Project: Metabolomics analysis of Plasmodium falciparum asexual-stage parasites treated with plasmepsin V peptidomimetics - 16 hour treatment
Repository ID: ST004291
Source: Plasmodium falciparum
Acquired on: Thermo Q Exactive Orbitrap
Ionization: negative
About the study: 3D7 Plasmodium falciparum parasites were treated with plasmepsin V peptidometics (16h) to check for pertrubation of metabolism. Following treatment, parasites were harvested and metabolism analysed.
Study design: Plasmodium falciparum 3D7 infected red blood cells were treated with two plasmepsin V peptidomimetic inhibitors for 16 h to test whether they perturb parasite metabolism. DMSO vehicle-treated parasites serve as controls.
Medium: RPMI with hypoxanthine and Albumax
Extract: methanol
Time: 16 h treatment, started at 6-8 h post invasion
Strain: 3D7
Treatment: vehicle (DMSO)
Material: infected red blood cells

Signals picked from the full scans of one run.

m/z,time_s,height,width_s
141.991,941,8.6e4,16
825.577,941,5.3e4,9
483.185,942,8.6e4,13
586.708,942,7.9e4,14
479.816,942,7.9e4,13
837.605,942,5.2e4,13
116.951,943,1.7e5,45
138.942,943,1.4e5,81
678.641,943,6.1e4,12
526.706,943,5.6e4,8
160.002,944,2.8e5,17
676.643,944,2.4e5,53
776.599,944,1.0e5,52
174.924,944,9.9e4,57
750.556,944,9.7e4,44
644.644,944,8.6e4,11
239.863,944,8.2e4,11
693.621,944,6.7e4,6
990.423,944,5.5e4,14
236.903,944,5.4e4,8
712.600,945,2.0e5,56
737.643,945,8.8e4,10
752.554,945,8.1e4,49
686.669,945,6.7e4,5
756.622,945,5.7e4,18
229.012,946,2.1e5,19
506.729,946,1.2e5,44
116.967,946,1.0e5,52
594.663,946,6.1e4,13
575.686,947,1.4e5,45
812.557,947,1.3e5,52
675.645,947,1.3e5,36
182.932,947,1.1e5,62
874.559,947,9.8e4,12
525.707,947,9.6e4,14
160.935,947,9.3e4,14
588.707,947,8.0e4,9
694.622,947,7.2e4,11
706.643,947,6.8e4,12
557.706,947,6.8e4,10
626.664,947,5.9e4,15
605.686,948,1.2e5,22
555.709,948,1.1e5,10
655.665,948,1.1e5,12
488.751,948,5.4e4,9
538.728,949,3.1e5,55
714.598,949,1.7e5,52
587.708,949,8.4e4,15
724.624,949,7.9e4,7
507.729,949,6.1e4,8
475.730,949,6.1e4,10
269.088,949,5.7e4,8
116.946,950,1.9e5,6
116.975,950,1.8e5,5
774.600,950,1.7e5,43
160.974,950,1.2e5,19
624.665,950,1.2e5,11
890.468,950,8.0e4,6
171.139,950,6.2e4,7
160.928,950,1.3e5,10
524.708,950,1.1e5,15
236.822,950,7.4e4,9
888.469,950,7.1e4,34
693.627,951,5.5e4,5
504.741,951,5.0e4,8
593.669,952,5.4e4,7
160.968,952,5.2e4,10
116.952,953,1.2e5,21
543.694,953,5.0e4,7
466.716,954,1.2e5,41
643.647,954,6.4e4,11
772.623,954,6.2e4,5
624.674,954,5.8e4,6
542.699,954,5.1e4,4
224.166,955,1.3e5,127
748.580,955,1.1e5,10
650.607,955,6.7e4,6
573.699,955,6.0e4,5
686.579,955,5.5e4,4
410.748,956,3.1e5,49
510.704,956,1.9e5,11
572.707,956,1.5e5,12
548.660,956,1.4e5,9
610.664,956,1.2e5,10
710.622,956,1.2e5,8
116.971,956,7.5e4,11
642.659,956,5.7e4,7
101.061,956,5.3e4,20
848.539,956,5.2e4,5
412.748,957,1.0e5,45
158.025,957,8.2e4,11
960.435,957,6.5e4,4
468.715,957,5.6e4,51
310.794,957,5.5e4,11
584.637,958,1.4e5,49
672.664,958,1.3e5,11
684.598,958,8.6e4,35
713.476,958,8.1e4,10
317.058,959,2.6e5,13
330.803,959,1.3e5,18
